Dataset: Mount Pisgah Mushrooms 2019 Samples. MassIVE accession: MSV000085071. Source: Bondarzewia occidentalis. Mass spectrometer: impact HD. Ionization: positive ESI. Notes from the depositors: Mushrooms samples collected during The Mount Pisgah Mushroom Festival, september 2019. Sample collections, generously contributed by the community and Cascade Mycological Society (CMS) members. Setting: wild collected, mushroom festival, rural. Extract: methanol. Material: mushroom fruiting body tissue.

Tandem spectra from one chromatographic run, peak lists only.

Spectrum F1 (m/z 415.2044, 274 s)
**> 40 %** 127.0069	245.0523	227.0412	119.0585
**10–40 %** 272.1843	263.0642	201.1086	246.0581	256.1536	145.0180	209.0282	171.0002	107.0578	93.0402

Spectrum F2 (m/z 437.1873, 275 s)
**> 40 %** 105.0415
**10–40 %** 122.0700	127.0078	124.0123	417.2678	123.0274	437.1822	245.0541	120.0543	121.0143	107.0572
**≤ 10 %** 435.2773	130.0255	145.0766

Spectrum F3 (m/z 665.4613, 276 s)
**> 40 %** 353.2201	335.2086
**10–40 %** 354.2233	336.2120
**≤ 10 %** 351.2016	369.1855	351.1784	337.2227	350.2115	357.1913	211.0759	355.2267	245.0534	352.2045

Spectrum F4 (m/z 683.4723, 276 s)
**> 40 %** 353.2206
**10–40 %** 369.1863	351.1751	354.2232	367.2367	370.1885	368.2404	335.2085
**≤ 10 %** 539.2849	375.2060	352.1798	371.1963	245.0517	367.1465

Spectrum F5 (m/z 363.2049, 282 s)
**> 40 %** 363.2048
**10–40 %** 197.1126	345.2436	226.1432	331.1810	198.1115	119.0590	182.0862	313.1665	212.1251
**≤ 10 %** 93.0375	214.1390	83.0554	190.1399

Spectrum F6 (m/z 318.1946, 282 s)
**> 40 %** 217.1282	201.1074	272.1859	318.1943
**10–40 %** 173.1109	276.1808	145.0412	202.1077	185.0779	270.1696	203.1127	120.0553	145.0774	218.1338

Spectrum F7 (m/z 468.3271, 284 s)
**> 40 %** 328.1996	468.3268
**10–40 %** 329.2079	466.3009	310.1907	144.0574	300.2044	466.2534	465.2870	109.0734	180.0803	93.0409	140.0834	127.0073

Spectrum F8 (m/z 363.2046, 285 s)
**> 40 %** 363.2037	345.2430
**10–40 %** 331.1759	344.2482	346.2471	252.1307	231.1676
**≤ 10 %** 361.2265	217.1174	316.2543	109.0724	133.0520	177.1151	147.0923

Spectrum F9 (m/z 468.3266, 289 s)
**> 40 %** 328.2005	468.3256
**10–40 %** 465.2919	329.2045	310.1880	300.2041	466.2931
**≤ 10 %** 292.1771	298.1893	158.0946	450.3163	180.0802	310.2256	95.0554

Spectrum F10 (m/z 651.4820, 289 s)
**> 40 %** 337.2243
**10–40 %** 338.2278	333.1927	334.1962
**≤ 10 %** 339.2382	335.2061	340.2434	336.2090

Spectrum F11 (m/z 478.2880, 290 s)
**> 40 %** 342.2168	337.2621
**10–40 %** 324.2044	314.2205	338.2661
**≤ 10 %** 312.2056	306.2675	343.2205	464.3326	172.1120	310.2263	154.0993	306.1938	95.0567

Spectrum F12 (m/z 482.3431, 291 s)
**> 40 %** 342.2167	482.3426
**10–40 %** 343.2203	324.2056	314.2212
**≤ 10 %** 306.1941	154.0994	310.2255	464.3323	312.2057	172.1118	296.2088	158.0944	325.2095

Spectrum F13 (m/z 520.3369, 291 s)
**> 40 %** 184.0526
**10–40 %** 104.0785	520.3360
**≤ 10 %** 185.0561	124.9739	502.3258	86.0660	337.2618	258.0946	105.0826	503.3302	166.0400

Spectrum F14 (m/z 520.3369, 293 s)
**> 40 %** 184.0525
**10–40 %** 104.0784	520.3361
**≤ 10 %** 354.2162	185.0536	518.3106	433.2257	337.2602	86.0657	502.3233	124.9749	356.1876	336.2088	517.3255

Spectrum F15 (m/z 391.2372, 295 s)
**> 40 %** 391.2375
**10–40 %** 144.0567	373.2735	389.2129
**≤ 10 %** 374.2249	249.1474	107.0577	373.2147	147.0949	83.0545	95.0570	105.0409	245.1024	169.0808

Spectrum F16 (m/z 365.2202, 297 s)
**> 40 %** 365.2195
**10–40 %** 225.0912
**≤ 10 %** 318.1727	226.0961	253.0860	144.0527	199.0917	347.2636	217.1275	91.0249	145.0751	93.0409	121.0741	133.0760

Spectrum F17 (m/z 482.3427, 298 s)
**> 40 %** 342.2170	482.3419
**10–40 %** 343.2192	324.2066	314.2201	465.2935
**≤ 10 %** 464.3322	306.1913	278.1964	154.1002	331.1765	172.1111	310.2237	479.2685

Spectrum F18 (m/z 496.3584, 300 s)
**> 40 %** 356.2334	496.3580
**10–40 %** 357.2369	338.2220	184.0525	328.2369	310.2253
**≤ 10 %** 320.2106	168.1165	292.2151	478.3485	326.2214	158.0953	186.1279

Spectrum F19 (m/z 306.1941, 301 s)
**> 40 %** 288.1823	260.1856
**10–40 %** 306.1932	289.1859	204.1191	270.1704	261.1879
**≤ 10 %** 191.1110	242.1729	190.1022	205.1239	148.0517	173.0981	218.1373

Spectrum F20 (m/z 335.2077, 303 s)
**> 40 %** 335.2075	317.1663
**≤ 10 %** 333.1926	318.1674	333.1540	97.9382	193.0637	95.0547	110.9471	91.0227	135.0928	119.0597	133.0748	224.0519

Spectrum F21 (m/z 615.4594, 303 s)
**> 40 %** 319.2127
**10–40 %** 320.2161	301.2010
**≤ 10 %** 302.2041	321.2193

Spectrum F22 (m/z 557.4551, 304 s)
**> 40 %** 557.4547
**10–40 %** 521.4308	161.1104	175.1276
**≤ 10 %** 119.0586	539.4421	95.0562	187.1281	317.2361	201.1451	145.0770	189.1436	81.0389	105.0417

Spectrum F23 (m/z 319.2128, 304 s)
**> 40 %** 179.1222	265.1656	123.0542
**≤ 10 %** 109.0382	319.2119	135.0540	180.1267	95.0554	303.2155	137.0715	317.1639	93.0399	193.1386	105.0416

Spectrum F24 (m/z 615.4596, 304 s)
**> 40 %** 319.2126
**10–40 %** 320.2180	613.3702	301.1987	317.1985	349.2249
**≤ 10 %** 351.2036	315.1801	287.1108	316.1869	321.2253	335.2042	351.2382	612.4121

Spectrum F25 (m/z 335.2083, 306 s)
**> 40 %** 335.2094
**10–40 %** 333.1618
**≤ 10 %** 317.1694	135.0906	252.1804	105.0401	241.0550	179.1221	319.1826	319.2179	205.0661	151.0554	259.0707	321.2288

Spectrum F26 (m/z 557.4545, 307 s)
**> 40 %** 557.4544
**10–40 %** 95.0552	175.1278	161.1095	121.0737	105.0408	133.0758	159.0944	229.1063	189.1446	173.1112	307.2530	109.0729	145.0762

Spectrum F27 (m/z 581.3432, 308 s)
**> 40 %** 287.1116	317.1969
**10–40 %** 581.3439	288.1157	318.2005
**≤ 10 %** 315.1803	333.1909	331.1776	351.2020	579.3361	319.2032	335.2088	299.1859	440.2989

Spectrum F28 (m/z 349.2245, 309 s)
**> 40 %** 349.2240
**≤ 10 %** 249.1324	95.0587	301.2265	173.1092	347.2267	119.0582	333.1666	329.2065	131.0602	331.1701	125.0727	123.0922	138.0327

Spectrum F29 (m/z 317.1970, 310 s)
**> 40 %** 317.1964	144.0572
**≤ 10 %** 93.0408	179.1220	315.1779	123.0535	133.0776	145.0576	105.0388	107.0565	135.0584	145.0811	119.0582	159.0981

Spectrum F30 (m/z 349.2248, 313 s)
**> 40 %** 349.2243
**≤ 10 %** 144.0576	197.1134	95.0544	252.1701	315.2021	204.1171	319.2088	195.0801	317.1929	163.0871

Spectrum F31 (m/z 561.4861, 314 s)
**> 40 %** 561.4864	277.2030
**10–40 %** 173.1108	559.3300	317.1964	151.0876	231.1212	163.0892	95.0557	109.0727	378.3133	121.0756	159.0950	135.0913

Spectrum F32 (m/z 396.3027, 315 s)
**> 40 %** 256.1752
**10–40 %** 396.3024	257.1786	228.1783	238.1636
**≤ 10 %** 226.1629	310.2250	158.0939	154.0989	362.2018	172.1120	378.2925	210.1674	140.0822

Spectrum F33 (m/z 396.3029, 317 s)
**> 40 %** 256.1748	396.3031
**10–40 %** 257.1789	226.1630	228.1769	238.1639	158.0951
**≤ 10 %** 140.0831	378.2925	154.0991	310.2278	319.1838	95.0551	337.1940

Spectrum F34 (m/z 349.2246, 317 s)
**> 40 %** 347.2595	329.2471
**10–40 %** 349.2254	301.2518	122.0587	191.1332	330.2493
**≤ 10 %** 135.0659	148.0744	190.1264	219.1299	147.0679	233.1859	149.0827

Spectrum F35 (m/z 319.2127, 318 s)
**> 40 %** 319.2123	317.1975
**10–40 %** 179.1221	304.1786	265.1642	135.0540
**≤ 10 %** 123.0539	276.1824	286.1693	95.0536	149.0723	93.0390	166.1007	106.0448

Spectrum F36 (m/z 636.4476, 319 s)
**> 40 %** 450.3156	464.2970
**10–40 %** 466.3087	451.3218	468.3243	448.3000	452.3308	351.2402	280.1765	432.3044	467.3128	341.1960	465.2976	446.2864

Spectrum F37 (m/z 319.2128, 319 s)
**> 40 %** 319.2113
**10–40 %** 317.1951	135.0555	179.1200
**≤ 10 %** 109.0379	123.0541	265.1633	166.0998	91.0253	185.1124	161.0721	215.1205	304.1813	105.0390

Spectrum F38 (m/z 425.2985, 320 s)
**> 40 %** 381.3085	173.0743	145.0766	407.2852	209.1133	227.1255	183.0951	86.0666	132.0764	199.1285	267.1587	213.1103	265.1429	391.2927

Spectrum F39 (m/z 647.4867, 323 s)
**> 40 %** 351.2403	645.4323
**10–40 %** 351.2057	335.2108	352.2433	319.2111	349.2239	348.2136	333.1929	353.2204	644.4202
**≤ 10 %** 347.2058	351.1498	336.2092

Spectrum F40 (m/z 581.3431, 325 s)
**> 40 %** 581.3431	287.1116	271.1160	303.1085	333.1924
**10–40 %** 579.3300	317.1964	315.1808	335.2072	288.1160	272.1205
**≤ 10 %** 334.1939	318.2005	231.1214

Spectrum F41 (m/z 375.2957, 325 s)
**> 40 %** 375.2954	249.1479	250.1550	235.1315	251.1623
**10–40 %** 209.1136	157.0777	223.1291	195.0967	236.1359	211.1292	234.1248	208.1051	221.1147

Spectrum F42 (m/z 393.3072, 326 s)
**> 40 %** 250.1550	375.2956	249.1478	235.1310	251.1625	157.0777	209.1125
**10–40 %** 195.0963	223.1308	234.1224	376.2979	207.0976	221.1141	211.1298

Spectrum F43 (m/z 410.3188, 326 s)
**> 40 %** 270.1917
**10–40 %** 410.3188	271.1949	242.1946	252.1798
**≤ 10 %** 240.1796	224.1837	310.2257	158.0948	140.0826	392.3074	138.0672	100.0835	243.1981

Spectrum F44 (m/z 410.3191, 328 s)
**> 40 %** 270.1914
**10–40 %** 410.3178	271.1961	242.1959	252.1815	240.1791
**≤ 10 %** 100.0834	371.2091	224.1827	158.0951	292.2136	157.0785	392.3057	197.1125

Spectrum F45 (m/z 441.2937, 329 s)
**> 40 %** 317.1621	271.1540
**10–40 %** 318.1670	225.1470	243.1586	217.1023	253.1427	175.0900	189.1070	425.3006	203.0874	371.2105	272.1582
**≤ 10 %** 299.1491

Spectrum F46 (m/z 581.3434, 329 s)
**> 40 %** 581.3444	271.1161	287.1112	333.1927
**10–40 %** 579.3291	303.1079	315.1801	335.2077	317.1963	231.1206
**≤ 10 %** 288.1166	334.1938	272.1181	452.2690

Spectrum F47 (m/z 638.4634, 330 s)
**> 40 %** 638.4624	498.3385	358.2130	326.1854
**10–40 %** 452.3313	450.3158	499.3430	308.1735	310.2263	340.2018	359.2166	448.3004	480.3279	462.3167

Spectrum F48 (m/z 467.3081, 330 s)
**> 40 %** 467.3077
**10–40 %** 465.2924
**≤ 10 %** 294.3033	464.3348	449.3022	337.2050	464.2744	446.3172	447.2845	312.3131	326.2198	151.0868	139.0850	149.1092

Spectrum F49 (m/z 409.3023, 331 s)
**> 40 %** 270.1921
**10–40 %** 252.1795	347.2820	271.1971
**≤ 10 %** 242.1953	183.0962	157.0782	310.2229	240.1801	391.2909	291.1872	195.0974	147.0939	93.0410

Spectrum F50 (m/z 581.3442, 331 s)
**> 40 %** 581.3451	271.1160	333.1925
**10–40 %** 303.1073	287.1119	335.2073	579.3316	272.1195
**≤ 10 %** 334.1963	317.1993	231.1209	304.1127	105.0412	351.2072

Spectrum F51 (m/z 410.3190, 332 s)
**> 40 %** 270.1918
**10–40 %** 410.3190	242.1956	271.1955	252.1799	240.1801
**≤ 10 %** 224.1829	310.2253	140.0823	158.0952	95.0564	392.3065	100.0829	292.2139

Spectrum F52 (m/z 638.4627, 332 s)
**> 40 %** 448.2997	341.1962
**10–40 %** 449.3036
**≤ 10 %** 450.3107	430.2891	338.1860	342.1992	343.2090	478.3113	638.4605	498.3379	496.3217	466.3118	274.2007

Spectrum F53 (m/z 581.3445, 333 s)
**> 40 %** 581.3422	287.1118	333.1924
**10–40 %** 271.1158	579.3273	317.1974	335.2073	288.1145
**≤ 10 %** 303.1067	334.1976	231.1220	272.1196	319.2123	315.1842

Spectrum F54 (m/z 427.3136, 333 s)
**> 40 %** 132.0763	86.0655	215.1239
**10–40 %** 173.0733	425.2979	353.1895	159.0924	197.1126	157.0810	201.1080	213.1063	187.0902	173.1122	231.1219

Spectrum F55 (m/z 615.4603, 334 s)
**> 40 %** 319.2119	321.2280
**10–40 %** 320.2171	322.2316
**≤ 10 %** 613.3753	317.1985	448.3015	599.4387	351.2036	335.2077	299.2454	601.4607	478.3116	446.2903

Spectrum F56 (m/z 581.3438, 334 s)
**> 40 %** 581.3434	271.1158	333.1927
**10–40 %** 303.1078	287.1111	579.3273	334.1968	272.1186
**≤ 10 %** 315.1813	335.2072	317.1973	288.1157	304.1110	263.1124

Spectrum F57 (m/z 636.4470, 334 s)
**> 40 %** 321.2280	448.2983	335.2090	466.3108
**10–40 %** 452.3315	449.3083	358.2162	450.3167	322.2301	498.3389	467.3118	326.1867	308.1718	430.2912

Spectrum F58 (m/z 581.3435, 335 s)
**> 40 %** 303.1075	581.3445	287.1117
**10–40 %** 333.1930	271.1152	579.3262	217.1034	263.1115	335.2088	245.1005	304.1099	315.1808	317.1959
**≤ 10 %** 272.1206

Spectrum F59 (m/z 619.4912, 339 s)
**> 40 %** 321.2283
**10–40 %** 322.2316
**≤ 10 %** 540.0033	323.2346	477.9852

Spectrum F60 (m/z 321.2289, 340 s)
**> 40 %** 179.1220	123.0543	321.2304
**10–40 %** 265.1642	180.1261
**≤ 10 %** 109.0372	135.0562	119.0592	95.0570	266.1637	121.0756	303.2201	124.0574	137.0726
